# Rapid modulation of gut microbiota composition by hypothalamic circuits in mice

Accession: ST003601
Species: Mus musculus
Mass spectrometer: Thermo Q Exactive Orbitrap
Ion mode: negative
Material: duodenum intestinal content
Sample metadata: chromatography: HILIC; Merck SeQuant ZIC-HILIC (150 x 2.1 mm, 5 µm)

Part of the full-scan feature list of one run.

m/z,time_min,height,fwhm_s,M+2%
91.0284,13.73,3.2e5,22,-
90.9826,13.73,2.5e5,19,-
540.0527,13.73,1.8e5,16,-
248.9220,13.73,1.7e5,55,-
514.2838,13.73,1.1e5,29,-
423.0816,13.73,6.5e4,19,-
515.3193,13.73,5.5e4,19,-
73.9707,13.73,4.4e4,35,-
125.0005,13.73,3.9e4,16,-
259.1046,13.78,5.3e5,13,-
218.0788,13.78,5.0e5,13,-
66.0097,13.78,1.1e5,67,-
322.0449,13.78,6.2e4,13,-
114.0208,13.78,3.4e4,61,-
188.0571,13.78,3.1e4,55,-
167.0471,13.78,2.7e4,38,-
68.9958,13.84,3.9e5,71,-
86.0001,13.84,3.0e5,61,-
435.2364,13.84,2.8e5,16,-
711.2224,13.84,2.8e5,13,-
289.1154,13.84,2.2e5,13,-
182.9976,13.84,1.2e5,61,-
498.2310,13.84,1.2e5,16,-
333.1419,13.84,4.6e4,42,-
118.9053,13.84,4.1e4,71,-
217.1199,13.84,3.4e4,26,-
127.9405,13.84,2.7e4,29,-
457.2062,13.84,2.6e4,22,-
91.0282,13.89,3.7e5,35,-
242.0521,13.89,7.9e4,51,-
172.9588,13.89,7.6e4,51,-
103.0048,13.89,4.7e4,29,-
143.0724,13.89,3.5e4,67,-
108.0136,13.89,3.2e4,26,-
173.0830,13.89,3.0e4,22,-
156.0677,13.89,2.9e4,42,-
154.0522,13.89,2.8e4,58,-
299.2590,13.89,2.1e4,26,-
62.9853,13.89,2.1e4,58,-
292.1149,13.95,5.1e5,16,-
188.0685,13.95,3.6e5,13,-
295.0893,13.95,2.3e5,13,-
140.0131,13.95,1.1e5,67,-
355.1111,13.95,7.6e4,19,-
135.9722,13.95,7.2e4,55,-
420.1738,13.95,6.9e4,32,-
114.9911,13.95,4.0e4,87,-
144.9246,13.95,3.8e4,48,-
255.0291,13.95,3.2e4,51,-
96.0100,14.00,6.6e4,148,-
159.9731,14.00,6.2e4,26,-
72.9933,14.00,5.7e4,103,-
82.9546,14.00,4.9e4,48,-
162.9835,14.00,4.5e4,58,-
259.0223,14.00,3.6e4,35,-
245.0891,14.05,2.9e5,13,-
129.9770,14.05,2.7e5,58,-
130.9312,14.05,9.4e4,58,-
102.9577,14.05,8.1e4,48,-
248.9603,14.05,6.1e4,48,-
63.9926,14.05,6.1e4,55,-
164.9581,14.05,5.8e4,55,-
420.2464,14.05,5.6e4,26,-
267.0720,14.05,4.7e4,61,-
197.9638,14.05,4.3e4,48,-
409.2208,14.05,4.2e4,35,-
169.0629,14.05,4.2e4,26,-
178.0520,14.05,4.0e4,42,-
180.9006,14.05,3.9e4,42,-
233.9358,14.05,3.0e4,39,-
68.9958,14.10,3.8e5,42,-
357.2507,14.10,2.9e5,13,-
235.9539,14.10,1.6e5,48,-
182.9820,14.10,1.4e5,109,-
349.1370,14.10,8.7e4,26,-
254.0153,14.10,6.7e4,55,-
208.9351,14.10,5.8e4,32,-
118.0241,14.10,5.5e4,55,-
389.2224,14.10,5.2e4,38,-
121.0055,14.10,4.1e4,58,-
243.1715,14.10,3.8e4,42,-
207.9193,14.10,3.4e4,42,-
182.9236,14.10,3.1e4,39,-
271.2276,14.10,2.6e4,29,-
186.9345,14.10,2.1e4,42,-
218.0787,14.16,6.4e5,13,-
377.1317,14.16,2.2e5,13,-
458.2984,14.16,9.8e4,16,-
224.0416,14.16,7.5e4,55,-
396.1885,14.16,5.3e4,23,-
138.0321,14.16,4.2e4,42,-
112.0417,14.16,4.0e4,32,-
233.9305,14.16,3.7e4,35,-
361.1915,14.21,1.9e5,13,-
612.3742,14.21,1.7e5,13,-
439.2313,14.21,1.6e5,16,-
542.1950,14.21,1.3e5,13,-
142.9829,14.21,9.2e4,51,-
482.2359,14.21,8.1e4,13,-
185.0131,14.21,4.8e4,26,-
98.0255,14.21,3.2e4,32,-
543.2887,14.27,2.0e5,13,-
376.1477,14.27,1.4e5,13,-
180.9739,14.27,1.3e5,55,-
182.9809,14.27,1.2e5,45,-
174.0029,14.27,5.2e4,51,-
346.1372,14.27,4.3e4,67,-
113.0499,14.27,3.7e4,48,-
215.0332,14.27,3.7e4,51,-
115.0161,14.27,3.7e4,55,-
118.0061,14.27,3.4e4,54,-
168.9821,14.27,3.4e4,48,-
243.0096,14.27,3.1e4,26,-
227.0777,14.27,3.0e4,29,-
297.2432,14.27,2.8e4,26,-
112.9386,14.32,6.1e5,13,-
368.1941,14.32,1.0e5,26,-
275.0996,14.32,6.1e4,16,-
217.9923,14.32,5.6e4,55,-
258.9156,14.32,5.1e4,45,-
431.1899,14.32,5.1e4,35,-
183.0052,14.32,4.9e4,64,-
125.0006,14.32,3.1e4,19,-
162.8403,14.37,1.1e5,32,-
160.8432,14.37,1.1e5,16,-
130.9586,14.37,4.7e4,55,-
249.9423,14.37,4.7e4,55,-
192.0676,14.37,4.2e4,61,-
84.9912,14.37,3.6e4,55,-
188.9337,14.37,3.5e4,87,-
240.9109,14.37,3.0e4,32,-
338.1835,14.43,3.9e5,13,-
267.1460,14.43,3.9e5,13,-
401.1791,14.43,2.3e5,16,-
90.9825,14.43,2.0e5,22,-
330.1419,14.43,1.5e5,10,-
187.8617,14.43,8.9e4,32,-
157.0128,14.43,8.3e4,64,-
119.9482,14.43,7.1e4,55,-
189.8588,14.43,5.0e4,35,-
107.9951,14.43,4.5e4,19,-
311.2228,14.43,4.4e4,83,-
194.9251,14.43,3.8e4,71,-
116.9085,14.43,3.6e4,13,-
780.3617,14.43,3.1e4,29,-
218.0420,14.43,2.6e4,23,-
210.9321,14.43,2.5e4,13,-
285.1025,14.48,3.2e5,13,-
245.0891,14.48,1.5e5,19,-
605.2141,14.48,8.5e4,16,-
174.0419,14.48,3.7e4,64,-
354.1784,14.53,1.8e5,10,-
155.0474,14.53,1.6e5,80,-
324.1682,14.53,6.8e4,16,-
139.0525,14.53,4.4e4,29,-
136.0358,14.53,3.7e4,96,-
69.0095,14.53,2.8e4,55,-
296.0516,14.59,2.1e5,32,-
91.0155,14.59,1.3e5,29,-
220.0328,14.59,6.5e4,26,-
296.9815,14.59,6.3e4,51,-
94.9726,14.59,5.0e4,71,-
154.9999,14.59,3.5e4,64,-
411.1305,14.64,6.0e5,16,-
245.0544,14.64,2.7e5,29,-
218.0360,14.64,2.0e5,29,-
594.1963,14.64,1.6e5,16,-
122.9866,14.64,1.3e5,19,-
479.1174,14.64,9.9e4,22,-
274.0694,14.64,9.6e4,19,-
78.9582,14.64,6.2e4,35,-
103.0048,14.64,5.9e4,51,-
280.0354,14.64,4.2e4,22,-
185.0574,14.64,3.4e4,71,-
137.0419,14.64,3.3e4,22,-
78.9593,14.64,3.2e4,13,-
472.2520,14.69,1.4e5,13,-
357.2258,14.69,1.0e5,13,-
149.0478,14.69,1.0e5,64,-
317.0101,14.69,6.8e4,13,-
428.1207,14.69,6.4e4,22,-
440.2634,14.69,4.7e4,13,-
166.0156,14.69,3.9e4,35,-
274.0235,14.69,3.8e4,35,-
90.9114,14.69,3.7e4,29,-
68.9958,14.75,3.5e5,13,-
426.2720,14.75,2.6e5,16,-
194.0830,14.75,5.4e4,431,-
173.0577,14.75,2.7e4,16,-
267.1459,14.80,4.2e5,13,-
381.1894,14.80,1.0e5,22,-
364.0395,14.80,4.4e4,22,-
135.0463,14.80,3.2e4,38,-
467.3017,14.85,4.0e4,55,-
118.0241,14.85,3.3e4,26,-
146.9671,14.91,6.0e5,16,-
253.1306,14.91,5.4e5,16,-
91.0279,14.91,3.5e5,19,-
320.1729,14.91,1.1e5,19,-
709.3650,14.91,9.9e4,13,-
